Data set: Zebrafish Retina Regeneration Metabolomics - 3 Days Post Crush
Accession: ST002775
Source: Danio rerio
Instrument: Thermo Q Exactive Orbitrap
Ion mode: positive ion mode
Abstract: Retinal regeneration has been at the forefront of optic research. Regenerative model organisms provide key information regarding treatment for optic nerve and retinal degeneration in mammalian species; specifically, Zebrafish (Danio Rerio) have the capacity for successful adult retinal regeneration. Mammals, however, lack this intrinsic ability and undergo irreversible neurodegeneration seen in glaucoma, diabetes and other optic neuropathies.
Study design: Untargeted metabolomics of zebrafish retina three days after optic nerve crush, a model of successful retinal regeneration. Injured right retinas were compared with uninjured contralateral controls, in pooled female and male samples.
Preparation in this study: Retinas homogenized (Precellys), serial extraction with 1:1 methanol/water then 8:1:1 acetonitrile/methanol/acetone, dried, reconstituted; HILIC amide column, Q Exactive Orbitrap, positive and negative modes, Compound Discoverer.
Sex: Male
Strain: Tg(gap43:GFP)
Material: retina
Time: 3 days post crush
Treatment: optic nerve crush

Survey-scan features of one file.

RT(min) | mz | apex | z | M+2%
4.67 | 155.107 | 2.0e5 | - | -
4.67 | 110.071 | 1.5e5 | - | -
4.67 | 220.178 | 1.3e5 | - | -
4.67 | 134.081 | 1.2e5 | - | -
4.67 | 81.052 | 1.2e5 | - | -
4.69 | 173.103 | 2.2e6 | - | -
4.69 | 149.060 | 1.4e6 | 1 | -
4.69 | 445.636 | 1.2e6 | 3 | -
4.69 | 174.039 | 1.0e6 | - | -
4.69 | 131.049 | 5.9e5 | - | -
4.69 | 83.059 | 5.9e5 | - | -
4.69 | 334.478 | 5.8e5 | - | -
4.69 | 146.165 | 5.3e5 | - | -
4.69 | 193.085 | 5.2e5 | - | -
4.69 | 124.094 | 4.0e5 | - | -
4.69 | 151.098 | 3.8e5 | - | -
4.69 | 142.948 | 3.5e5 | - | -
4.69 | 405.524 | 3.4e5 | - | -
4.69 | 332.110 | 3.1e5 | - | -
4.69 | 108.067 | 2.0e5 | - | -
4.69 | 107.049 | 1.8e5 | - | -
4.69 | 596.214 | 1.8e5 | - | -
4.69 | 789.491 | 1.6e5 | - | -
4.69 | 163.039 | 1.6e5 | - | -
4.69 | 143.107 | 1.3e5 | - | -
4.69 | 85.029 | 1.3e5 | - | -
4.69 | 280.162 | 1.3e5 | - | -
4.69 | 111.091 | 1.2e5 | - | -
4.70 | 121.084 | 2.4e6 | - | -
4.70 | 113.070 | 2.1e6 | - | -
4.70 | 170.100 | 1.1e6 | - | -
4.70 | 250.084 | 1.0e6 | - | -
4.70 | 173.113 | 9.1e5 | - | -
4.70 | 97.075 | 8.4e5 | - | -
4.70 | 409.151 | 8.0e5 | - | -
4.70 | 263.106 | 6.5e5 | - | -
4.70 | 264.170 | 5.1e5 | - | -
4.70 | 108.071 | 4.5e5 | - | -
4.70 | 190.013 | 4.1e5 | - | -
4.70 | 110.082 | 3.5e5 | - | -
4.70 | 85.075 | 3.5e5 | - | -
4.70 | 154.096 | 3.3e5 | - | -
4.70 | 167.083 | 2.9e5 | - | -
4.70 | 136.066 | 2.9e5 | - | -
4.70 | 574.233 | 2.4e5 | - | -
4.70 | 87.725 | 2.2e5 | - | -
4.70 | 213.133 | 2.2e5 | - | -
4.70 | 251.047 | 1.9e5 | - | -
4.70 | 323.155 | 1.7e5 | - | -
4.70 | 365.918 | 1.7e5 | - | -
4.70 | 343.205 | 1.6e5 | - | -
4.70 | 333.300 | 1.5e5 | - | -
4.70 | 133.079 | 1.5e5 | - | -
4.70 | 123.082 | 1.4e5 | - | -
4.70 | 403.132 | 1.4e5 | - | -
4.70 | 287.221 | 1.3e5 | - | -
4.70 | 284.294 | 1.3e5 | - | -
4.72 | 105.111 | 1.6e6 | - | -
4.72 | 154.076 | 5.2e5 | - | -
4.72 | 210.050 | 4.7e5 | - | -
4.72 | 552.251 | 4.4e5 | - | -
4.72 | 196.106 | 4.0e5 | - | -
4.72 | 279.127 | 3.8e5 | - | -
4.72 | 163.133 | 3.5e5 | - | -
4.72 | 82.056 | 2.7e5 | - | -
4.72 | 177.055 | 2.2e5 | - | -
4.72 | 262.050 | 2.1e5 | - | -
4.72 | 307.044 | 2.0e5 | - | -
4.72 | 218.113 | 1.9e5 | - | -
4.72 | 116.017 | 1.9e5 | - | -
4.72 | 602.232 | 1.7e5 | - | -
4.72 | 152.128 | 1.5e5 | - | -
4.72 | 129.139 | 1.4e5 | - | -
4.72 | 87.719 | 1.3e5 | - | -
4.72 | 153.091 | 1.2e5 | - | -
4.74 | 79.022 | 2.4e6 | - | -
4.74 | 136.087 | 3.7e5 | - | -
4.74 | 172.075 | 2.9e5 | - | -
4.74 | 381.152 | 2.6e5 | - | -
4.74 | 239.128 | 2.3e5 | - | -
4.74 | 178.097 | 1.7e5 | - | -
4.74 | 546.231 | 1.6e5 | - | -
4.74 | 206.147 | 1.4e5 | - | -
4.76 | 170.092 | 1.6e6 | 1 | 28
4.76 | 145.108 | 7.7e5 | - | -
4.76 | 263.142 | 6.9e5 | - | -
4.76 | 113.048 | 5.6e5 | - | -
4.76 | 304.212 | 4.1e5 | - | -
4.76 | 216.098 | 3.7e5 | - | -
4.76 | 245.090 | 3.5e5 | - | -
4.76 | 302.218 | 1.9e5 | - | -
4.76 | 302.146 | 1.8e5 | - | -
4.76 | 250.166 | 1.6e5 | - | -
4.76 | 395.142 | 1.5e5 | - | -
4.76 | 109.102 | 1.3e5 | - | -
4.76 | 142.123 | 1.3e5 | - | -
4.77 | 282.048 | 2.5e6 | 1 | 8
4.77 | 122.071 | 2.2e6 | 1 | -
4.77 | 170.063 | 1.1e6 | - | -
4.77 | 253.152 | 7.0e5 | - | -
4.77 | 351.131 | 4.0e5 | - | -
4.77 | 310.135 | 2.8e5 | - | -
4.77 | 459.155 | 2.7e5 | - | -
4.77 | 393.178 | 1.7e5 | - | -
4.77 | 297.154 | 1.6e5 | - | -
4.77 | 314.146 | 1.4e5 | - | -
4.77 | 364.050 | 1.3e5 | - | -
4.77 | 180.069 | 1.3e5 | - | -
4.79 | 120.102 | 2.6e6 | 1 | -
4.79 | 143.118 | 1.9e6 | 1 | -
4.79 | 222.079 | 1.5e6 | 1 | 5
4.79 | 509.160 | 1.3e6 | 1 | -
4.79 | 126.092 | 9.5e5 | - | -
4.79 | 132.077 | 6.4e5 | - | -
4.79 | 267.137 | 4.4e5 | - | -
4.79 | 314.181 | 3.7e5 | - | -
4.79 | 130.050 | 2.5e5 | - | -
4.79 | 324.033 | 2.5e5 | - | -
4.79 | 220.064 | 2.3e5 | - | -
4.79 | 267.072 | 1.5e5 | - | -
4.79 | 417.124 | 1.3e5 | - | -
4.81 | 293.143 | 1.6e6 | 1 | -
4.81 | 172.079 | 5.4e5 | - | -
4.81 | 128.057 | 2.9e5 | - | -
4.81 | 414.055 | 2.7e5 | - | -
4.81 | 244.061 | 2.6e5 | - | -
4.81 | 433.119 | 2.5e5 | - | -
4.81 | 111.117 | 2.1e5 | - | -
4.81 | 115.087 | 1.8e5 | - | -
4.81 | 288.130 | 1.6e5 | - | -
4.81 | 256.059 | 1.4e5 | - | -
4.81 | 357.151 | 1.2e5 | - | -
4.83 | 273.120 | 1.4e6 | 1 | -
4.83 | 170.970 | 1.1e6 | - | -
4.83 | 194.129 | 5.8e5 | - | -
4.83 | 327.148 | 4.3e5 | - | -
4.83 | 315.076 | 2.3e5 | - | -
4.83 | 190.034 | 2.1e5 | - | -
4.83 | 338.014 | 2.0e5 | - | -
4.83 | 80.948 | 1.8e5 | - | -
4.83 | 186.944 | 1.5e5 | - | -
4.83 | 178.072 | 1.5e5 | - | -
4.83 | 148.988 | 1.4e5 | - | -
4.83 | 160.097 | 1.3e5 | - | -
4.83 | 267.059 | 1.3e5 | - | -
4.83 | 226.204 | 1.3e5 | - | -
4.83 | 253.166 | 1.3e5 | - | -
4.84 | 168.052 | 1.7e6 | - | -
4.84 | 76.076 | 8.8e5 | - | -
4.84 | 292.140 | 2.1e5 | - | -
4.86 | 144.982 | 1.1e6 | - | -
4.86 | 135.003 | 1.5e5 | - | -
4.86 | 151.084 | 1.4e5 | - | -
4.88 | 549.166 | 3.1e5 | - | -
4.88 | 328.063 | 2.0e5 | - | -
4.88 | 162.076 | 1.9e5 | - | -
4.88 | 364.039 | 1.8e5 | - | -
4.90 | 129.102 | 2.8e6 | 1 | -
4.90 | 164.128 | 6.8e5 | 1 | -
4.90 | 259.186 | 5.4e5 | - | -
4.90 | 379.234 | 3.4e5 | - | -
4.90 | 281.099 | 2.4e5 | - | -
4.91 | 527.184 | 1.3e6 | 1 | -
4.91 | 182.129 | 6.4e5 | 1 | -
4.91 | 295.165 | 4.4e5 | 1 | -
4.91 | 302.136 | 2.6e5 | - | -
4.91 | 412.194 | 2.4e5 | - | -
4.91 | 288.180 | 1.8e5 | - | -
4.91 | 297.093 | 1.5e5 | - | -
4.91 | 187.108 | 1.4e5 | - | -
4.93 | 285.096 | 1.7e6 | 1 | 5
4.93 | 342.152 | 5.9e5 | 1 | -
4.93 | 135.030 | 5.2e5 | - | -
4.93 | 259.201 | 3.3e5 | - | -
4.93 | 71.024 | 1.8e5 | - | -
4.93 | 110.035 | 1.4e5 | - | -
4.95 | 174.124 | 1.9e6 | 1 | -
4.95 | 153.054 | 1.7e6 | 1 | -
4.95 | 328.136 | 5.0e5 | 1 | -
4.95 | 433.248 | 3.8e5 | - | -
4.95 | 246.108 | 2.7e5 | - | -
4.95 | 265.085 | 1.3e5 | - | -
4.95 | 73.029 | 1.3e5 | - | -
4.95 | 474.256 | 1.3e5 | - | -
4.97 | 268.104 | 4.7e5 | 1 | -
4.97 | 277.112 | 3.4e5 | - | -
4.97 | 509.247 | 2.7e5 | - | -
4.97 | 263.139 | 2.1e5 | - | -
4.97 | 586.164 | 1.3e5 | - | -
4.98 | 253.128 | 4.8e5 | 1 | -
4.98 | 284.092 | 3.8e5 | - | -
4.98 | 444.618 | 3.1e5 | 2 | -
4.98 | 302.207 | 2.8e5 | - | -
4.98 | 209.092 | 2.6e5 | - | -
4.98 | 346.233 | 1.9e5 | - | -
4.98 | 515.281 | 1.4e5 | 2 | -
4.98 | 244.083 | 1.3e5 | - | -
4.98 | 152.061 | 1.3e5 | - | -
5.00 | 276.180 | 2.4e6 | 1 | -
5.00 | 605.146 | 4.1e5 | 1 | -
5.00 | 111.092 | 2.9e5 | - | -
5.00 | 611.154 | 2.7e5 | - | -
5.00 | 270.154 | 2.6e5 | - | -
5.00 | 308.117 | 2.3e5 | - | -
5.00 | 368.620 | 1.7e5 | - | -
5.00 | 231.080 | 1.5e5 | - | -
5.00 | 273.048 | 1.5e5 | - | -
5.02 | 152.118 | 2.9e6 | 1 | -
5.02 | 203.103 | 9.2e5 | 1 | -
5.02 | 257.074 | 3.0e5 | - | -
5.02 | 307.078 | 2.3e5 | - | -
5.02 | 90.056 | 1.7e5 | - | -
5.02 | 229.108 | 1.6e5 | - | -
5.02 | 368.051 | 1.2e5 | - | -
5.04 | 225.135 | 3.7e5 | - | -
5.04 | 248.160 | 2.8e5 | 1 | -
5.04 | 207.098 | 2.7e5 | - | -
5.04 | 225.084 | 2.3e5 | - | -
5.04 | 328.063 | 2.1e5 | - | -
5.04 | 313.121 | 2.0e5 | - | -
5.04 | 187.144 | 1.5e5 | - | -
5.05 | 240.109 | 9.1e5 | 1 | -
5.05 | 559.162 | 7.1e5 | - | -
5.05 | 262.091 | 3.7e5 | - | -
5.05 | 145.170 | 3.6e5 | - | -
5.05 | 371.265 | 2.5e5 | - | -
5.05 | 132.105 | 2.3e5 | - | -
5.05 | 191.129 | 2.1e5 | - | -
5.05 | 438.189 | 1.8e5 | - | -
5.05 | 216.054 | 1.7e5 | - | -
5.05 | 176.066 | 1.5e5 | - | -
5.05 | 346.222 | 1.3e5 | - | -
5.05 | 214.101 | 1.3e5 | - | -
5.07 | 295.122 | 1.7e6 | 1 | -
5.07 | 172.144 | 8.8e5 | - | -
5.07 | 385.183 | 6.6e5 | - | -
5.07 | 174.058 | 6.3e5 | - | -
5.07 | 249.127 | 3.3e5 | - | -
5.07 | 216.171 | 2.2e5 | - | -
5.07 | 200.085 | 1.4e5 | - | -
5.09 | 91.114 | 2.3e6 | - | -
5.09 | 299.146 | 2.0e6 | 1 | -
5.09 | 230.125 | 2.0e6 | 1 | -
5.09 | 144.982 | 1.4e6 | - | -
5.09 | 150.113 | 1.2e6 | 1 | 13
5.09 | 210.062 | 8.2e5 | - | -
5.09 | 298.052 | 7.4e5 | - | -
5.09 | 146.980 | 6.9e5 | - | -
5.09 | 194.067 | 4.5e5 | - | -
5.09 | 88.076 | 4.4e5 | - | -
5.09 | 125.986 | 3.6e5 | - | -
5.09 | 176.103 | 3.2e5 | - | -
5.09 | 153.041 | 2.5e5 | - | -
5.09 | 285.083 | 2.4e5 | - | -
5.09 | 529.151 | 2.4e5 | - | -
5.09 | 338.041 | 2.3e5 | - | -
5.09 | 89.108 | 2.2e5 | - | -
5.09 | 255.085 | 2.1e5 | - | -
5.09 | 135.003 | 2.0e5 | - | -
5.09 | 161.128 | 1.8e5 | - | -
5.09 | 198.062 | 1.4e5 | - | -
5.09 | 314.026 | 1.3e5 | - | -
5.11 | 137.119 | 2.5e6 | - | -
5.11 | 167.082 | 1.8e6 | 1 | -
5.11 | 228.145 | 1.5e6 | - | -
5.11 | 131.118 | 6.2e5 | - | -
5.11 | 277.068 | 2.9e5 | - | -
5.11 | 121.966 | 2.1e5 | - | -
5.11 | 231.134 | 1.5e5 | - | -
5.12 | 266.096 | 2.8e6 | 1 | 5
5.12 | 74.097 | 1.2e6 | - | -
5.12 | 184.144 | 4.5e5 | - | -
5.12 | 273.171 | 3.0e5 | - | -
5.12 | 155.118 | 2.7e5 | - | -
5.12 | 215.093 | 2.7e5 | - | -
5.12 | 307.065 | 2.6e5 | - | -
5.12 | 103.956 | 2.4e5 | - | -
5.12 | 87.092 | 2.1e5 | - | -
5.14 | 391.203 | 1.3e6 | 1 | -
5.14 | 183.079 | 1.5e5 | - | -
5.16 | 279.127 | 1.1e6 | - | -
5.16 | 136.115 | 1.0e6 | - | -
5.16 | 138.116 | 5.8e5 | - | -
5.16 | 197.140 | 3.4e5 | - | -
5.16 | 180.052 | 3.3e5 | - | -
5.16 | 216.099 | 3.3e5 | - | -
5.16 | 158.063 | 3.3e5 | - | -
5.16 | 345.144 | 3.2e5 | - | -
5.16 | 291.047 | 3.2e5 | - | -
5.16 | 263.136 | 2.3e5 | - | -
5.16 | 328.093 | 2.1e5 | - | -
5.16 | 133.061 | 2.1e5 | - | -
5.16 | 444.278 | 1.5e5 | - | -
5.16 | 250.000 | 1.5e5 | - | -
5.16 | 291.216 | 1.5e5 | - | -
5.18 | 465.263 | 7.3e5 | 1 | -
5.18 | 212.078 | 6.7e5 | - | -
5.18 | 276.134 | 6.5e5 | - | -
5.18 | 313.183 | 6.3e5 | - | -
5.18 | 281.149 | 5.7e5 | - | -
5.18 | 359.189 | 5.4e5 | - | -
5.18 | 121.096 | 5.3e5 | - | -
5.18 | 167.068 | 5.0e5 | - | -
5.18 | 181.139 | 4.5e5 | - | -
5.18 | 306.112 | 4.0e5 | - | -
5.18 | 323.146 | 3.8e5 | - | -
5.18 | 306.145 | 3.2e5 | - | -
5.18 | 262.166 | 3.1e5 | - | -
5.18 | 77.039 | 3.1e5 | - | -
5.18 | 142.948 | 2.8e5 | - | -
5.18 | 179.149 | 2.6e5 | - | -
5.18 | 386.106 | 2.1e5 | - | -
5.18 | 329.156 | 2.0e5 | - | -
5.18 | 234.060 | 1.8e5 | - | -
5.18 | 105.954 | 1.7e5 | - | -
5.18 | 239.106 | 1.7e5 | - | -
5.18 | 225.087 | 1.6e5 | - | -
5.18 | 73.047 | 1.6e5 | - | -
5.18 | 376.192 | 1.2e5 | - | -
5.19 | 331.194 | 6.6e5 | - | -
5.19 | 174.039 | 3.9e5 | - | -
5.19 | 354.210 | 3.8e5 | - | -
5.19 | 120.112 | 2.3e5 | - | -
5.19 | 126.055 | 2.2e5 | - | -
5.19 | 233.175 | 2.1e5 | - | -
5.19 | 331.156 | 2.1e5 | - | -
5.19 | 602.377 | 2.1e5 | - | -
5.19 | 275.089 | 2.0e5 | - | -
5.19 | 123.092 | 1.9e5 | - | -
5.19 | 449.295 | 1.7e5 | - | -
5.19 | 353.138 | 1.7e5 | - | -
5.19 | 76.095 | 1.6e5 | - | -
5.19 | 157.080 | 1.6e5 | - | -
5.19 | 69.071 | 1.4e5 | - | -
5.19 | 131.162 | 1.3e5 | - | -
5.19 | 789.547 | 1.2e5 | - | -
5.21 | 74.087 | 2.5e6 | - | -
5.21 | 334.176 | 2.3e6 | 1 | -
5.21 | 184.064 | 1.6e6 | - | -
5.21 | 321.178 | 8.7e5 | - | -
5.21 | 228.028 | 4.9e5 | - | -
5.21 | 273.073 | 3.2e5 | - | -
5.21 | 160.104 | 2.3e5 | - | -
5.21 | 487.245 | 2.3e5 | - | -
5.21 | 80.948 | 1.3e5 | - | -
5.21 | 89.098 | 1.2e5 | - | -
5.23 | 450.298 | 1.3e6 | - | -
5.23 | 206.046 | 1.0e6 | - | -
5.23 | 138.055 | 6.4e5 | - | -
5.23 | 138.128 | 5.8e5 | - | -
5.23 | 138.165 | 5.8e5 | - | -
5.23 | 138.137 | 3.5e5 | - | -
5.23 | 168.065 | 2.7e5 | - | -
5.23 | 341.182 | 2.5e5 | - | -
5.23 | 472.280 | 2.4e5 | - | -
5.23 | 316.115 | 2.1e5 | - | -
5.23 | 494.262 | 1.9e5 | - | -
5.23 | 335.165 | 1.7e5 | - | -
5.23 | 353.176 | 1.6e5 | - | -
5.23 | 138.146 | 1.6e5 | - | -
5.23 | 166.053 | 1.5e5 | - | -
5.23 | 213.160 | 1.2e5 | - | -
5.24 | 186.112 | 2.8e6 | 1 | -
5.24 | 333.161 | 2.7e6 | - | -
5.24 | 204.087 | 2.6e6 | 1 | -
5.24 | 182.086 | 2.3e6 | - | -
5.24 | 156.077 | 1.9e6 | - | -
5.24 | 222.097 | 1.6e6 | - | -
5.24 | 138.126 | 1.2e6 | - | -
5.24 | 229.155 | 1.0e6 | - | -
5.24 | 186.076 | 7.7e5 | - | -
5.24 | 128.071 | 6.0e5 | - | -
5.24 | 359.212 | 4.4e5 | - | -
5.24 | 138.079 | 4.0e5 | - | -
5.24 | 138.130 | 3.7e5 | - | -
5.24 | 222.074 | 3.5e5 | - | -
5.24 | 138.114 | 3.5e5 | - | -
5.24 | 130.086 | 3.2e5 | - | -
5.24 | 120.081 | 2.8e5 | - | -
5.24 | 240.085 | 2.3e5 | - | -
5.24 | 247.079 | 1.4e5 | - | -
5.24 | 91.091 | 1.3e5 | - | -
5.26 | 218.138 | 1.8e6 | - | -
5.26 | 237.123 | 1.7e6 | - | -
5.26 | 249.127 | 9.6e5 | - | -
5.26 | 259.105 | 5.1e5 | - | -
5.26 | 240.010 | 4.3e5 | - | -
5.26 | 110.072 | 2.1e5 | - | -
5.26 | 175.119 | 1.4e5 | - | -
5.26 | 251.136 | 1.4e5 | - | -
5.28 | 325.133 | 1.7e6 | - | -
5.28 | 106.087 | 1.3e6 | - | -
5.28 | 196.047 | 1.2e6 | - | -
5.28 | 260.053 | 1.0e6 | - | -
5.28 | 177.113 | 9.2e5 | - | -
5.28 | 81.045 | 7.7e5 | - | -
5.28 | 204.069 | 7.2e5 | - | -
5.28 | 209.102 | 4.4e5 | - | -
5.28 | 150.027 | 1.6e5 | - | -
5.28 | 219.145 | 1.5e5 | - | -
